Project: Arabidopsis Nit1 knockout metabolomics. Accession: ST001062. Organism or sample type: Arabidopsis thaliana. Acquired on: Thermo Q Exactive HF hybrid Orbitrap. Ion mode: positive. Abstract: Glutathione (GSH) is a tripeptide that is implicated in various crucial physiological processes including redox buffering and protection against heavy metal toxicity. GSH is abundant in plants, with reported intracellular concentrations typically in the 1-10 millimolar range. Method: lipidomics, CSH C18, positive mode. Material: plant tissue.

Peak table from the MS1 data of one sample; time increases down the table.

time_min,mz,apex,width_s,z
10.26,994.8600,2.5e6,5,1
10.26,999.8151,1.7e6,4,1
10.26,132.1385,6.4e5,61,-
10.30,713.5642,9.8e5,5,-
10.30,675.6089,5.6e5,6,-
10.30,1071.9855,4.4e5,3,-
10.31,161.1326,4.4e5,3,-
10.32,545.5090,4.4e6,4,1
10.32,1000.8506,3.8e6,4,1
10.32,845.7161,2.1e6,4,1
10.32,173.1556,9.3e5,4,-
10.32,1005.8043,8.0e5,4,1
10.32,299.2737,6.5e5,5,-
10.32,173.1604,6.3e5,4,-
10.32,257.2267,5.6e5,5,-
10.32,173.4064,5.3e5,4,-
10.32,243.2112,5.1e5,3,-
10.32,944.8285,5.1e5,3,-
10.32,327.3048,4.7e5,5,-
10.33,396.3713,2.6e6,4,-
10.33,131.1629,2.1e6,2,-
10.33,710.6821,7.5e5,5,1
10.33,714.5677,6.7e5,2,1
10.33,297.2583,6.0e5,4,-
10.35,203.1796,1.1e6,4,1
10.35,369.3525,9.6e5,3,-
10.35,191.1795,8.1e5,3,-
10.35,808.5499,8.0e5,4,1
10.35,404.7784,7.6e5,4,-
10.35,666.6195,7.3e5,3,1
10.35,217.1952,6.2e5,3,-
10.35,285.2581,6.2e5,5,-
10.35,964.8125,5.0e5,4,1
10.35,271.2424,4.3e5,4,-
10.36,205.1955,4.7e5,2,-
10.40,848.7719,1.6e6,5,1
10.41,477.4464,1.4e6,4,1
10.41,755.6691,9.3e5,4,1
10.41,853.7274,7.7e5,4,1
10.42,750.7134,1.1e6,4,1
10.42,214.1481,4.4e5,11,-
10.42,875.7905,7.7e5,6,1
10.42,836.7301,4.6e5,4,-
10.42,880.7454,4.4e5,5,1
10.44,874.7874,1.3e6,5,-
10.44,879.7430,7.8e5,3,-
10.47,413.2669,3.7e6,7,1
10.47,900.8032,1.5e6,6,1
10.47,191.0707,1.4e6,5,1
10.47,324.2174,9.3e5,9,1
10.47,905.7587,8.3e5,4,1
10.47,317.1153,7.1e5,6,1
10.47,130.1617,5.2e5,7,-
10.47,920.8603,5.2e5,3,1
10.48,926.8181,5.3e5,5,-
10.49,711.6066,2.6e6,5,1
10.50,706.6511,2.6e6,4,1
10.52,685.5908,3.5e6,4,1
10.52,299.2738,4.9e5,3,-
10.52,203.1796,4.7e5,4,-
10.53,699.6064,6.7e5,4,-
10.54,694.6512,1.1e6,4,1
10.59,698.6827,9.4e5,4,1
10.59,880.7918,8.8e5,4,1
10.59,926.8186,5.5e5,4,1
10.61,790.7454,1.3e6,3,1
10.61,795.7006,6.0e5,4,1
10.62,323.1970,4.8e5,7,1
10.65,782.7611,4.4e6,3,1
10.65,1022.8915,3.4e6,3,1
10.65,787.7163,3.0e6,3,1
10.65,1027.8467,2.1e6,3,1
10.65,816.7608,1.7e6,4,1
10.65,749.6241,1.2e6,4,1
10.65,784.5498,8.9e5,3,1
10.65,747.7229,7.3e5,3,1
10.65,409.3835,7.2e5,4,1
10.65,821.7158,6.6e5,4,-
10.65,822.7186,5.8e5,4,1
10.65,392.7785,5.6e5,6,2
10.65,410.7786,5.0e5,5,2
10.66,847.7316,2.4e6,3,1
10.70,952.8332,7.7e5,2,1
10.70,167.0341,6.9e5,2,-
10.70,395.3677,4.7e5,5,1
10.71,715.5801,1.0e6,3,1
10.71,795.7003,9.6e5,5,1
10.71,380.2800,7.9e5,95,-
10.71,1074.0002,7.8e5,3,1
10.71,299.2738,7.6e5,2,1
10.71,285.2580,7.5e5,3,-
10.71,173.6594,7.2e5,3,-
10.71,327.3050,7.2e5,3,-
10.71,243.2112,6.1e5,2,-
10.71,175.1486,5.9e5,2,-
10.71,161.1326,5.8e5,2,-
10.71,147.1171,5.0e5,2,-
10.71,257.2267,4.7e5,2,-
10.71,173.6643,4.6e5,3,-
10.71,203.1796,4.3e5,2,-
